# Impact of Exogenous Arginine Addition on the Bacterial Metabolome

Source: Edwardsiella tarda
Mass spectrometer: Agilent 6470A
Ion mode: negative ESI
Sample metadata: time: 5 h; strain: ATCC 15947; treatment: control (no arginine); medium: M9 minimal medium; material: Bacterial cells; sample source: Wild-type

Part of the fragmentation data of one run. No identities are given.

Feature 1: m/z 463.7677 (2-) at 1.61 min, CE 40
873.4205 [89], 683.1359 [77], 581.9764 [75], 567.4479 [74], 515.1788 [75], 351.7926 [80], 283.8019 [162], 267.2327 [999], 220.7232 [315], 78.9579 [91]

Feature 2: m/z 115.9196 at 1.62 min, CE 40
115.9197 [871], 99.9247 [999]

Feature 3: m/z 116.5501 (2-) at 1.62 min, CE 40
99.9245 [999]

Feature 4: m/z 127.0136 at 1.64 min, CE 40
127.0135 [999], 100.0392 [64], 99.0071 [84], 86.0235 [128], 85.0281 [70], 71.0129 [44]

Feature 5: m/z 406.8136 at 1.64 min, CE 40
344.8123 [116], 218.6598 [999], 139.6221 [111], 99.9248 [180], 89.0853 [100], 63.6944 [98]

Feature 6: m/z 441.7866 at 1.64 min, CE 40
381.2925 [809], 310.1035 [726], 236.1147 [705], 224.8290 [999], 179.9984 [697], 150.8765 [691]

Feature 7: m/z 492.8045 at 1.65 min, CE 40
356.8322 [448], 267.2330 [768], 224.8390 [722], 218.2613 [999], 103.9624 [290]

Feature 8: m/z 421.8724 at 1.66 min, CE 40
359.1181 [387], 307.8568 [999], 302.9472 [375], 283.3273 [345], 265.8613 [324], 253.2184 [879], 131.9113 [321], 102.9481 [358], 100.0586 [297], 96.1281 [423]

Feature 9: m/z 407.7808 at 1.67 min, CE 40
224.5933 [129], 218.3661 [999], 218.3398 [422], 120.7005 [128], 99.9245 [361], 97.7852 [148], 89.5344 [130]

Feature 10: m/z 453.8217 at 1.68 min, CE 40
219.2675 [219], 219.2411 [999], 191.3964 [150], 160.6081 [162], 140.0854 [126], 60.6276 [127], 54.5065 [130], 50.6446 [115]

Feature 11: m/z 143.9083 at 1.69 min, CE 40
115.9195 [999], 108.8915 [33], 100.9320 [119], 99.9247 [68], 88.8900 [40], 80.9945 [40]

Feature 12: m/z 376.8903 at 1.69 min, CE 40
358.1198 [430], 241.1833 [450], 221.1004 [408], 216.8014 [473], 181.1807 [438], 172.8648 [408], 99.9246 [999], 84.1143 [367]

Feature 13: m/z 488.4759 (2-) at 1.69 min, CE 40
352.8524 [984], 225.8715 [427], 224.8443 [729], 224.8224 [742], 218.3237 [999], 218.2803 [685], 196.9349 [441], 161.5888 [504], 146.9378 [659], 102.9480 [663],
98.2642 [518], 84.9360 [408], 78.9580 [525], 73.1437 [473]

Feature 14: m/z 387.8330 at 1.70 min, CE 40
359.8389 [185], 303.4426 [223], 219.2833 [999], 101.7968 [152], 99.9244 [234], 52.3727 [157]

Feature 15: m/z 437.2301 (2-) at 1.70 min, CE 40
817.8699 [573], 532.9424 [605], 456.8173 [663], 427.5445 [496], 368.7502 [726], 269.2124 [999], 224.8472 [716], 224.8260 [668], 218.7043 [824], 218.6612 [819],
207.8475 [550], 186.1913 [579], 118.1699 [520], 101.6387 [509], 99.9247 [708], 71.4769 [464], 68.1660 [516]

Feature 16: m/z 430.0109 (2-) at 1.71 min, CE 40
595.9109 [76], 258.9471 [62], 223.0785 [145], 223.0543 [160], 90.5727 [62], 78.9578 [999], 73.9387 [67], 63.1005 [65]

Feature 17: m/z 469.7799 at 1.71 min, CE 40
446.9730 [209], 283.8004 [246], 230.2195 [190], 220.1614 [999], 111.0870 [181], 77.8870 [173], 66.9392 [190], 58.9163 [154], 55.9230 [170]

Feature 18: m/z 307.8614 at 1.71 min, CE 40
281.8419 [310], 224.8493 [247], 224.8264 [331], 220.1639 [268], 197.8757 [645], 180.8727 [236], 165.8848 [246], 147.8752 [189], 118.9425 [227], 103.9191 [999],
102.9474 [270], 90.9324 [320], 89.9243 [560], 87.9238 [392], 87.0072 [205], 78.9578 [228], 77.0037 [177], 74.9527 [194], 52.9649 [150]

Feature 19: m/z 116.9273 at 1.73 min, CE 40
116.9276 [999], 100.9248 [17], 99.9245 [176]

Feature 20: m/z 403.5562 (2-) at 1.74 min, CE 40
752.5556 [165], 578.8644 [193], 357.8716 [213], 303.4590 [197], 267.2335 [999], 243.8797 [216], 223.6738 [158], 219.4936 [281], 219.4679 [843], 152.9940 [191],
143.5402 [171], 128.8777 [193], 99.9246 [171], 85.6522 [140], 81.0117 [141], 78.9577 [772], 72.9461 [154], 59.0116 [150]

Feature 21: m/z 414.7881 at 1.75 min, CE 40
346.8005 [505], 302.8117 [247], 278.8545 [243], 258.8225 [999]

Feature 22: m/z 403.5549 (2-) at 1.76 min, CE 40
336.8952 [216], 280.4821 [208], 278.4563 [207], 267.2331 [999], 222.9175 [741], 196.4127 [215], 134.0452 [283], 105.9665 [226], 100.2192 [206], 99.9252 [275],
80.0227 [214], 78.9579 [939], 63.8699 [209], 58.7839 [196]

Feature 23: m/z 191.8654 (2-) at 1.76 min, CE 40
219.7349 [239], 164.8945 [104], 163.9510 [47], 161.8565 [73], 160.8410 [84], 159.8584 [44], 148.8993 [90], 147.9388 [296], 147.8754 [145], 146.9380 [100],
146.9226 [184], 146.8677 [141], 145.8616 [129], 131.5104 [51], 129.8662 [70], 128.0341 [59], 105.9193 [77], 103.9476 [384], 103.9189 [120], 102.9475 [468],
102.9319 [62], 99.9245 [333], 90.9322 [999], 89.9245 [133], 87.9241 [167], 84.0444 [57], 61.9871 [335], 58.9578 [54]

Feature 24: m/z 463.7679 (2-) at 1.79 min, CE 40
719.2619 [111], 283.9021 [99], 283.8002 [257], 267.2324 [999], 233.1109 [98], 220.8479 [575], 215.6280 [98], 180.5331 [106], 159.2729 [105], 113.5388 [94],
77.1055 [92]

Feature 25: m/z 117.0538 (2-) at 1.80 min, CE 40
219.4874 [55], 100.9246 [99], 99.9245 [999]

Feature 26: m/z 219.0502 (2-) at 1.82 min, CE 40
383.6178 [172], 300.5774 [137], 276.7219 [139], 236.3936 [146], 201.8333 [164], 189.8497 [893], 174.8635 [613], 161.8557 [765], 159.8595 [154], 154.9462 [185],
153.3351 [165], 130.9428 [139], 129.8663 [753], 128.8697 [235], 116.9276 [150], 112.9841 [188], 110.3476 [126], 103.9191 [588], 100.9246 [207], 99.9244 [999],
97.3001 [131], 89.6424 [134], 87.9241 [299], 86.9914 [130], 50.7387 [120]

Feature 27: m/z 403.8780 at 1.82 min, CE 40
348.7713 [183], 289.8857 [338], 267.2341 [657], 251.1812 [146], 134.0462 [278], 99.9247 [180], 94.0177 [161], 78.9577 [999]

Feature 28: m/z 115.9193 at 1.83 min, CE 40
115.9196 [741], 99.9247 [999]

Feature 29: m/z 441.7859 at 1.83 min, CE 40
283.8015 [275], 221.0546 [999], 161.8768 [236], 116.9397 [187]

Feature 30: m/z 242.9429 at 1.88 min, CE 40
225.0529 [64], 213.8446 [55], 201.1779 [78], 195.0319 [56], 174.9550 [999], 148.9559 [59], 146.9599 [804], 122.8931 [159], 118.9651 [189], 112.9844 [298],
103.9188 [63], 68.9945 [149], 60.0829 [53]

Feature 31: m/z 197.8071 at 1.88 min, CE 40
197.8073 [738], 169.9066 [69], 162.8382 [999], 160.8411 [369], 142.9453 [37], 141.9117 [113], 123.9007 [102], 122.8929 [206], 114.9502 [24], 112.9846 [53],
108.9343 [33], 108.9135 [33], 103.9752 [48], 103.9190 [406], 98.9551 [34], 87.9240 [46], 68.9944 [34], 61.9871 [48]

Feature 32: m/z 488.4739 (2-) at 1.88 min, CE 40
822.1727 [300], 741.4399 [275], 696.0065 [294], 352.8542 [469], 224.7840 [323], 220.3908 [999], 220.3647 [512], 146.9375 [477], 84.0887 [230], 76.9412 [262],
73.9939 [237]

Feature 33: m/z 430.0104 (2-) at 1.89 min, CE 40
519.9049 [119], 480.9948 [111], 218.8176 [714], 218.7919 [203], 164.3159 [99], 150.6375 [111], 133.9204 [112], 95.7230 [96], 92.6758 [111], 89.7536 [95],
85.4477 [102], 85.2833 [96], 78.9578 [999], 77.9519 [96], 70.4277 [119]

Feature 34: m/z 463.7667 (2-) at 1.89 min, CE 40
716.9063 [94], 552.0068 [89], 317.7765 [95], 283.8009 [162], 267.2329 [999], 247.7360 [90], 224.8482 [147], 224.8251 [104], 218.5017 [183], 218.4539 [130],
196.0365 [99], 194.8581 [76], 179.7023 [71], 130.4182 [84], 124.0036 [82], 85.5763 [81]

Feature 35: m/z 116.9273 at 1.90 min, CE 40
116.9276 [999], 100.9248 [14], 99.9246 [174]

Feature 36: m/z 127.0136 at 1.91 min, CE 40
127.0135 [999], 100.0391 [89], 86.0234 [92], 85.0280 [50], 83.0490 [42]

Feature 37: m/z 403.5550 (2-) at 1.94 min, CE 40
398.4270 [184], 286.4926 [163], 267.2326 [999], 220.2213 [860], 176.0630 [175], 170.8090 [177], 155.0784 [173], 152.9950 [173], 134.0465 [251], 133.7444 [171],
100.6522 [162], 91.5759 [162], 78.9577 [748], 68.8324 [152], 56.9303 [191]

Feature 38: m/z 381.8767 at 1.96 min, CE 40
279.7914 [563], 224.8293 [918], 219.2309 [999], 219.1816 [779], 128.0694 [640], 99.9243 [989], 81.9363 [605]

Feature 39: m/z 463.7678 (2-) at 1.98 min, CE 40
791.6179 [115], 477.9135 [117], 283.8026 [231], 267.2322 [999], 241.4775 [115], 224.3382 [121], 220.3950 [574], 140.7895 [100], 119.7990 [109], 115.8585 [91],
107.4567 [93], 104.6394 [90], 78.9579 [140]

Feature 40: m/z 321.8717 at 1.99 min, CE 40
222.8339 [474], 221.9693 [507], 193.2055 [477], 146.9600 [516], 141.0899 [537], 121.9979 [448], 113.9632 [407], 99.9247 [999], 67.0665 [439]

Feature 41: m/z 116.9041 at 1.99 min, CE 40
116.9025 [76], 100.9247 [80], 99.9246 [999]

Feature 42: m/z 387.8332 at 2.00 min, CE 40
229.1940 [253], 220.1965 [659], 220.1698 [999], 217.7894 [261], 78.0193 [237]

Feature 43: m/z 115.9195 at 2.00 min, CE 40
115.9196 [711], 99.9247 [999]

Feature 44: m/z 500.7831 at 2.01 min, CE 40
453.3344 [230], 443.7381 [251], 352.8515 [267], 220.7236 [999], 73.7928 [231], 72.3879 [223], 66.6627 [233], 50.8258 [211]

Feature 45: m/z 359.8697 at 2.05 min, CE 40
303.4478 [124], 291.8833 [136], 218.4989 [999], 160.9019 [102], 153.2659 [101], 103.9191 [119], 91.8565 [135], 51.2056 [98]

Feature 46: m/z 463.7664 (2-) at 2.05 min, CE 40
824.5163 [91], 283.8012 [122], 267.2328 [999], 241.9711 [89], 224.8315 [126], 218.5115 [121], 218.4636 [128], 105.2025 [87], 95.2055 [84], 83.5512 [73],
65.8597 [83]

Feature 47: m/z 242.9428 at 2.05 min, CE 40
217.9783 [53], 177.9125 [59], 174.9552 [999], 146.9601 [732], 122.8936 [57], 118.9654 [153], 116.9276 [79], 112.9848 [73], 96.1122 [50], 68.9945 [61]

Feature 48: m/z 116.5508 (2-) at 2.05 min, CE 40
99.9246 [999]

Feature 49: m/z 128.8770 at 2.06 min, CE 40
128.8783 [404], 115.9197 [351], 113.9946 [326], 99.9249 [999], 96.0849 [301], 85.0637 [324], 85.0283 [717], 72.9916 [309], 68.9971 [906], 61.9872 [630]

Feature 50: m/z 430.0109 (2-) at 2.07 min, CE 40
297.2332 [115], 258.8963 [128], 258.8581 [139], 224.0761 [239], 224.0551 [117], 124.3500 [116], 85.8601 [104], 78.9579 [999], 70.0948 [104]

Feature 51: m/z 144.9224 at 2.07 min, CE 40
116.9196 [69], 115.9194 [999], 101.0592 [39], 100.9522 [44], 100.9323 [68], 99.9244 [107], 58.8875 [32]
